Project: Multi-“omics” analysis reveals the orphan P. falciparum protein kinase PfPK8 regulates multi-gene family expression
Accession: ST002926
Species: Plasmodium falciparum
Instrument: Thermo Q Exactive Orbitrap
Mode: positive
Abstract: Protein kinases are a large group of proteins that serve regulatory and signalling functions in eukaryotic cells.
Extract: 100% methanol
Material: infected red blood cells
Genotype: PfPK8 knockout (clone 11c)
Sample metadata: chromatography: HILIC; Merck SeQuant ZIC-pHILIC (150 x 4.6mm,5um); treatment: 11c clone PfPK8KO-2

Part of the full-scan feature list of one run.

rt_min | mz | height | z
3.62 | 778.560 | 2.0e6 | -
3.62 | 771.516 | 1.3e6 | 1
3.63 | 840.573 | 2.3e6 | 1
3.63 | 842.589 | 1.8e6 | 1
3.63 | 88.064 | 1.4e6 | -
3.65 | 766.559 | 2.6e7 | 1
3.65 | 792.574 | 2.4e7 | 1
3.65 | 790.558 | 2.0e7 | 1
3.65 | 577.517 | 8.3e6 | 1
3.65 | 814.558 | 7.9e6 | 1
3.65 | 816.572 | 4.1e6 | 1
3.65 | 575.502 | 3.6e6 | 1
3.65 | 749.532 | 3.4e6 | 1
3.65 | 599.502 | 2.0e6 | 1
3.65 | 773.532 | 1.8e6 | 1
3.65 | 85.173 | 1.5e6 | -
3.66 | 788.543 | 1.5e7 | 1
3.66 | 764.543 | 1.4e7 | 1
3.66 | 603.533 | 6.5e6 | 1
3.66 | 601.517 | 3.6e6 | 1
3.66 | 775.547 | 2.8e6 | 1
3.66 | 780.574 | 1.9e6 | -
3.66 | 747.516 | 1.8e6 | 1
3.66 | 573.486 | 1.4e6 | 1
3.66 | 752.543 | 1.3e6 | -
3.69 | 762.528 | 7.5e6 | 1
3.71 | 738.528 | 1.4e6 | 1
3.72 | 786.527 | 7.3e6 | 1
3.72 | 836.543 | 3.1e6 | 1
3.74 | 812.543 | 9.5e6 | 1
3.74 | 810.527 | 3.6e6 | 1
3.74 | 838.557 | 3.3e6 | 1
3.74 | 784.511 | 1.9e6 | 1
3.74 | 878.575 | 1.7e6 | 1
3.74 | 1004.787 | 1.5e6 | 1
3.74 | 881.594 | 1.3e6 | -
3.79 | 835.222 | 6.9e6 | -
3.79 | 910.239 | 4.0e6 | 1
3.79 | 605.548 | 3.1e6 | 1
3.79 | 837.219 | 3.0e6 | 1
3.79 | 774.258 | 1.7e6 | 1
3.79 | 854.575 | 1.6e6 | 1
3.79 | 1030.803 | 1.5e6 | -
3.79 | 883.609 | 1.5e6 | -
3.80 | 760.203 | 1.2e7 | 1
3.83 | 612.161 | 1.6e7 | 1
3.83 | 836.219 | 5.4e6 | -
3.83 | 632.524 | 4.7e6 | 1
3.83 | 626.220 | 2.7e6 | -
3.83 | 880.590 | 2.4e6 | -
3.83 | 700.241 | 2.3e6 | 1
3.83 | 670.467 | 2.2e6 | 1
3.83 | 627.220 | 2.1e6 | -
3.83 | 626.571 | 1.9e6 | 1
3.83 | 586.540 | 1.7e6 | 1
3.83 | 624.555 | 1.4e6 | 1
3.85 | 638.571 | 2.3e7 | 1
3.85 | 612.556 | 2.1e7 | 1
3.85 | 636.556 | 1.7e7 | 1
3.85 | 686.183 | 1.5e7 | 1
3.85 | 634.540 | 1.4e7 | 1
3.85 | 640.586 | 1.2e7 | 1
3.85 | 684.203 | 1.2e7 | 1
3.85 | 610.540 | 1.1e7 | 1
3.85 | 660.556 | 9.1e6 | 1
3.85 | 834.222 | 8.8e6 | -
3.85 | 908.242 | 5.8e6 | 1
3.85 | 662.570 | 5.2e6 | 1
3.85 | 658.540 | 4.7e6 | 1
3.85 | 608.524 | 3.7e6 | -
3.85 | 686.571 | 3.3e6 | 1
3.85 | 552.197 | 3.1e6 | 1
3.85 | 339.288 | 2.7e6 | 1
3.85 | 698.497 | 2.1e6 | 1
3.85 | 1058.279 | 1.9e6 | 1
3.85 | 313.273 | 1.7e6 | -
3.85 | 776.249 | 1.4e6 | -
3.85 | 626.176 | 1.3e6 | -
3.87 | 610.184 | 1.2e7 | 1
3.87 | 536.165 | 1.2e7 | 1
3.87 | 758.222 | 7.0e6 | 1
3.87 | 882.605 | 3.0e6 | -
3.87 | 983.261 | 3.0e6 | 1
3.87 | 688.585 | 2.4e6 | 1
3.87 | 584.524 | 2.0e6 | -
3.87 | 355.069 | 1.4e6 | 1
3.88 | 833.241 | 3.2e6 | -
3.88 | 684.555 | 1.5e6 | -
3.88 | 87.400 | 1.4e6 | -
3.90 | 538.143 | 7.5e6 | 1
3.90 | 832.240 | 3.5e6 | -
3.90 | 906.259 | 2.5e6 | -
3.90 | 1056.284 | 2.2e6 | 1
3.90 | 609.528 | 1.9e6 | -
3.90 | 1130.303 | 1.4e6 | -
3.91 | 982.263 | 3.2e6 | -
3.91 | 981.279 | 1.9e6 | -
3.91 | 371.101 | 1.4e6 | -
3.91 | 521.118 | 1.3e6 | 1
3.93 | 478.178 | 1.7e6 | -
3.94 | 834.600 | 6.1e6 | 1
3.94 | 464.126 | 3.0e6 | 1
3.94 | 907.260 | 2.9e6 | -
3.94 | 832.584 | 2.4e6 | 1
3.94 | 760.731 | 1.7e6 | -
3.94 | 822.600 | 1.4e6 | 1
3.96 | 808.584 | 3.0e7 | 1
3.96 | 806.568 | 8.8e6 | -
3.96 | 811.603 | 7.3e6 | -
3.96 | 836.615 | 7.2e6 | 1
3.96 | 795.576 | 1.5e6 | -
3.96 | 1131.299 | 1.4e6 | 1
3.96 | 429.088 | 1.4e6 | -
3.97 | 813.617 | 2.4e6 | -
3.97 | 89.842 | 1.9e6 | -
3.97 | 980.277 | 1.8e6 | -
3.97 | 741.526 | 1.6e6 | -
4.00 | 794.566 | 3.8e6 | -
4.00 | 714.506 | 3.3e6 | 1
4.00 | 771.572 | 1.9e6 | -
4.02 | 780.553 | 1.3e7 | 1
4.02 | 755.541 | 1.8e6 | -
4.02 | 1055.295 | 1.6e6 | -
4.03 | 784.584 | 4.6e7 | 1
4.03 | 782.569 | 3.6e7 | 1
4.03 | 756.553 | 3.3e7 | 1
4.03 | 810.598 | 1.6e7 | -
4.03 | 772.584 | 6.6e6 | -
4.03 | 812.613 | 5.9e6 | -
4.03 | 742.535 | 5.3e6 | -
4.03 | 716.520 | 3.7e6 | -
4.03 | 768.551 | 3.5e6 | 1
4.03 | 766.535 | 3.4e6 | -
4.03 | 728.521 | 2.9e6 | 1
4.03 | 796.584 | 2.2e6 | 1
4.03 | 738.507 | 1.8e6 | 1
4.05 | 758.569 | 8.8e7 | -
4.05 | 807.572 | 4.7e6 | -
4.05 | 770.567 | 4.1e6 | -
4.05 | 740.521 | 3.4e6 | -
4.05 | 731.539 | 3.4e6 | -
4.05 | 760.437 | 3.0e6 | 1
4.05 | 86.952 | 2.4e6 | -
4.05 | 259.190 | 1.5e6 | -
4.05 | 760.770 | 1.5e6 | -
4.05 | 87.287 | 1.3e6 | -
4.05 | 297.082 | 1.3e6 | -
4.08 | 87.176 | 2.8e6 | -
4.08 | 87.511 | 1.9e6 | -
4.08 | 86.066 | 1.3e6 | -
4.09 | 744.550 | 8.0e6 | -
4.09 | 87.623 | 4.2e6 | -
4.09 | 754.537 | 2.8e6 | -
4.11 | 223.063 | 2.7e6 | -
4.13 | 732.553 | 3.9e7 | 1
4.13 | 706.537 | 8.7e6 | -
4.13 | 730.535 | 7.3e6 | -
4.13 | 704.522 | 3.2e6 | -
4.13 | 760.729 | 2.8e6 | -
4.14 | 746.568 | 2.4e7 | 1
4.14 | 774.600 | 1.6e7 | -
4.14 | 720.552 | 6.3e6 | 1
4.14 | 719.540 | 4.1e6 | -
4.14 | 745.553 | 4.0e6 | -
4.14 | 87.400 | 3.8e6 | -
4.14 | 773.588 | 3.5e6 | -
4.14 | 717.525 | 1.8e6 | -
4.16 | 760.584 | 2.6e8 | 1
4.16 | 788.615 | 7.4e7 | 1
4.16 | 786.600 | 6.1e7 | 1
4.16 | 734.569 | 5.0e7 | 1
4.16 | 759.572 | 4.0e7 | -
4.16 | 87.624 | 4.0e6 | -
4.16 | 87.735 | 1.9e6 | -
4.16 | 190.144 | 1.6e6 | -
4.16 | 678.507 | 1.4e6 | -
4.17 | 743.539 | 2.5e6 | -
4.17 | 705.525 | 1.4e6 | -
4.20 | 718.537 | 8.4e6 | -
4.20 | 775.604 | 7.6e6 | 1
4.20 | 764.603 | 2.5e6 | -
4.20 | 649.910 | 1.7e6 | -
4.22 | 707.541 | 3.4e6 | -
4.23 | 675.980 | 1.9e6 | -
4.23 | 760.702 | 1.7e6 | -
4.23 | 700.439 | 1.6e6 | -
4.25 | 432.238 | 1.3e7 | 1
4.25 | 415.211 | 5.8e6 | -
4.26 | 760.400 | 1.4e6 | -
4.26 | 737.578 | 1.4e6 | -
4.26 | 695.325 | 1.3e6 | -
4.26 | 641.406 | 1.3e6 | -
4.26 | 621.950 | 1.3e6 | -
4.28 | 656.415 | 2.1e6 | -
4.28 | 671.823 | 1.5e6 | -
4.28 | 636.801 | 1.3e6 | -
4.29 | 651.299 | 2.7e6 | -
4.29 | 670.867 | 2.1e6 | -
4.29 | 650.010 | 1.4e6 | -
4.31 | 670.980 | 2.6e6 | -
4.31 | 662.919 | 2.2e6 | -
4.31 | 651.523 | 2.1e6 | -
4.31 | 631.733 | 1.4e6 | -
4.32 | 671.090 | 2.0e6 | -
4.32 | 686.558 | 1.9e6 | -
4.32 | 656.524 | 1.6e6 | -
4.32 | 664.419 | 1.6e6 | -
4.32 | 676.128 | 1.5e6 | -
4.32 | 416.215 | 1.4e6 | -
4.34 | 654.214 | 2.7e6 | -
4.34 | 636.505 | 2.6e6 | -
4.34 | 667.321 | 2.2e6 | -
4.34 | 680.874 | 2.0e6 | -
4.34 | 689.335 | 1.8e6 | -
4.34 | 641.300 | 1.8e6 | -
4.34 | 623.396 | 1.5e6 | -
4.34 | 217.143 | 1.4e6 | -
4.34 | 666.422 | 1.3e6 | -
4.35 | 645.408 | 2.5e6 | 1
4.35 | 661.084 | 1.8e6 | 3
4.35 | 651.635 | 1.7e6 | -
4.35 | 671.202 | 1.7e6 | -
4.35 | 646.631 | 1.7e6 | -
4.35 | 651.745 | 1.5e6 | -
4.37 | 703.574 | 6.2e6 | -
4.37 | 667.220 | 2.8e6 | -
4.37 | 656.192 | 2.8e6 | -
4.37 | 666.088 | 2.3e6 | -
4.37 | 626.953 | 2.0e6 | -
4.37 | 640.704 | 1.8e6 | 2
4.37 | 636.737 | 1.4e6 | -
4.39 | 665.975 | 2.6e6 | 3
4.39 | 650.013 | 2.3e6 | -
4.39 | 671.721 | 2.1e6 | -
4.39 | 632.400 | 2.1e6 | -
4.39 | 641.516 | 2.0e6 | -
4.39 | 685.543 | 1.9e6 | -
4.39 | 631.846 | 1.9e6 | -
4.39 | 632.202 | 1.8e6 | -
4.39 | 700.330 | 1.8e6 | -
4.39 | 690.437 | 1.6e6 | -
4.39 | 645.108 | 1.4e6 | -
4.39 | 632.495 | 1.4e6 | -
4.40 | 658.415 | 3.0e6 | -
4.40 | 658.616 | 2.7e6 | -
4.40 | 640.805 | 2.3e6 | -
4.40 | 649.811 | 2.3e6 | -
4.40 | 651.524 | 2.1e6 | -
4.40 | 649.610 | 2.1e6 | 2
4.40 | 680.652 | 2.0e6 | -
4.40 | 656.304 | 2.0e6 | -
4.40 | 676.226 | 2.0e6 | -
4.40 | 671.623 | 1.9e6 | -
4.40 | 680.761 | 1.9e6 | -
4.40 | 675.546 | 1.9e6 | -
4.40 | 685.765 | 1.8e6 | -
4.40 | 662.818 | 1.8e6 | -
4.40 | 618.893 | 1.6e6 | -
4.40 | 644.407 | 1.5e6 | -
4.42 | 654.013 | 4.1e6 | -
4.42 | 640.905 | 3.6e6 | -
4.42 | 671.923 | 3.2e6 | -
4.42 | 704.578 | 3.1e6 | -
4.42 | 654.113 | 2.9e6 | -
4.42 | 645.308 | 2.8e6 | -
4.42 | 675.871 | 2.5e6 | -
4.42 | 651.412 | 2.3e6 | -
4.42 | 636.609 | 2.2e6 | -
4.42 | 646.298 | 2.0e6 | -
4.42 | 641.739 | 1.9e6 | -
4.42 | 725.456 | 1.8e6 | -
4.42 | 671.524 | 1.7e6 | -
4.42 | 641.630 | 1.6e6 | -
4.42 | 623.296 | 1.6e6 | -
4.42 | 623.195 | 1.5e6 | -
4.42 | 700.220 | 1.5e6 | -
4.42 | 631.621 | 1.4e6 | -
4.42 | 626.841 | 1.4e6 | -
4.42 | 695.550 | 1.3e6 | -
4.42 | 675.648 | 1.3e6 | -
4.43 | 649.710 | 2.7e6 | -
4.43 | 627.899 | 2.2e6 | -
4.43 | 627.597 | 2.1e6 | -
4.43 | 690.551 | 1.8e6 | -
4.43 | 684.931 | 1.7e6 | 2
4.43 | 627.998 | 1.5e6 | -
4.43 | 636.803 | 1.5e6 | -
4.43 | 667.122 | 1.5e6 | 2
4.43 | 710.002 | 1.4e6 | -
4.43 | 710.225 | 1.3e6 | -
4.45 | 636.403 | 3.1e6 | -
4.45 | 658.716 | 2.1e6 | -
4.45 | 676.328 | 2.1e6 | -
4.45 | 632.001 | 1.8e6 | -
4.45 | 620.394 | 1.7e6 | -
4.45 | 663.119 | 1.7e6 | -
4.45 | 671.424 | 1.4e6 | -
4.45 | 791.245 | 1.3e6 | -
4.46 | 645.208 | 2.3e6 | -
4.46 | 658.315 | 2.0e6 | -
4.46 | 618.692 | 1.7e6 | -
4.46 | 631.845 | 1.5e6 | -
4.46 | 714.893 | 1.4e6 | -
4.46 | 705.332 | 1.3e6 | -
4.48 | 627.798 | 2.9e6 | -
4.48 | 641.006 | 2.7e6 | -
4.48 | 645.508 | 2.1e6 | -
4.48 | 636.848 | 2.0e6 | -
4.48 | 663.019 | 1.9e6 | -
4.48 | 667.521 | 1.8e6 | -
4.48 | 695.438 | 1.7e6 | -
4.48 | 693.533 | 1.5e6 | -
4.48 | 651.189 | 1.3e6 | -
4.48 | 656.080 | 1.3e6 | -
4.49 | 680.429 | 2.6e6 | -
4.49 | 760.438 | 2.5e6 | 1
4.49 | 646.520 | 2.5e6 | -
4.49 | 700.442 | 2.1e6 | -
4.49 | 628.397 | 2.1e6 | -
4.49 | 661.195 | 1.9e6 | -
4.49 | 670.756 | 1.8e6 | -
4.49 | 676.427 | 1.7e6 | -
4.49 | 618.791 | 1.6e6 | -
4.49 | 653.913 | 1.6e6 | 2
4.51 | 632.302 | 2.0e6 | -
4.51 | 649.510 | 1.5e6 | -
4.51 | 685.544 | 1.5e6 | -
4.51 | 695.660 | 1.3e6 | -
4.52 | 675.871 | 2.4e6 | -
4.52 | 685.655 | 2.2e6 | -
4.52 | 619.093 | 2.1e6 | -
4.52 | 710.113 | 1.6e6 | 3
4.52 | 684.733 | 1.3e6 | -
4.52 | 684.830 | 1.3e6 | -
4.54 | 661.308 | 2.4e6 | -
4.54 | 228.196 | 1.6e6 | -
4.54 | 685.132 | 1.5e6 | -
4.55 | 654.013 | 2.4e6 | -
4.55 | 627.698 | 2.3e6 | -
4.55 | 654.314 | 2.1e6 | -
4.55 | 685.031 | 1.5e6 | -
4.55 | 662.718 | 1.3e6 | -
4.57 | 641.105 | 2.3e6 | -
4.57 | 671.623 | 2.1e6 | -
4.57 | 656.523 | 1.9e6 | -
4.57 | 690.880 | 1.3e6 | -
4.58 | 632.492 | 2.0e6 | -
4.58 | 705.223 | 2.0e6 | -
4.58 | 667.422 | 2.0e6 | -
4.58 | 632.101 | 1.5e6 | -
4.58 | 624.395 | 1.5e6 | -
4.60 | 760.730 | 1.9e6 | -
4.61 | 658.817 | 1.5e6 | -
4.63 | 662.819 | 1.4e6 | -
4.65 | 658.717 | 1.6e6 | -
4.66 | 387.249 | 3.5e6 | 1
4.66 | 524.371 | 2.8e6 | 1
4.66 | 632.402 | 1.9e6 | -
4.66 | 189.112 | 1.5e6 | -
4.68 | 675.870 | 2.5e6 | -
4.68 | 656.415 | 1.4e6 | -
4.72 | 522.355 | 3.6e6 | -
4.72 | 760.729 | 1.8e6 | -
4.74 | 466.329 | 2.4e6 | 1
4.74 | 480.345 | 2.0e6 | 1
4.75 | 496.340 | 5.4e6 | 1
4.78 | 508.376 | 1.3e6 | -
4.80 | 679.511 | 3.9e7 | 1
4.80 | 372.249 | 8.6e6 | -
4.80 | 453.845 | 4.8e6 | -
4.80 | 636.335 | 3.5e6 | 1
4.80 | 413.288 | 3.3e6 | 2
4.80 | 599.400 | 3.2e6 | 1
4.80 | 485.333 | 2.7e6 | -
4.80 | 300.202 | 2.6e6 | 2
4.80 | 482.360 | 1.9e6 | -
4.80 | 412.796 | 1.8e6 | -
4.80 | 526.373 | 1.8e6 | 2
4.80 | 469.339 | 1.5e6 | -
4.80 | 175.096 | 1.4e6 | -
4.81 | 340.259 | 9.9e7 | 2
4.81 | 453.343 | 5.6e7 | 1
4.81 | 373.233 | 4.8e7 | 1
4.81 | 530.282 | 9.2e6 | 1
4.81 | 470.370 | 9.1e6 | 1
4.81 | 476.250 | 8.4e6 | 1
4.81 | 371.265 | 4.4e6 | -
4.81 | 696.538 | 4.2e6 | 1
4.81 | 760.730 | 2.8e6 | 1
4.81 | 276.728 | 2.8e6 | 2
4.81 | 299.220 | 2.5e6 | -
4.81 | 243.170 | 2.4e6 | -
4.81 | 358.233 | 1.9e6 | -
4.81 | 299.711 | 1.6e6 | -
4.81 | 339.251 | 1.5e6 | -
4.81 | 356.254 | 1.4e6 | -
4.81 | 87.511 | 1.3e6 | -
4.86 | 227.175 | 5.9e6 | -
4.86 | 462.349 | 1.3e6 | -
4.91 | 376.342 | 2.4e7 | -
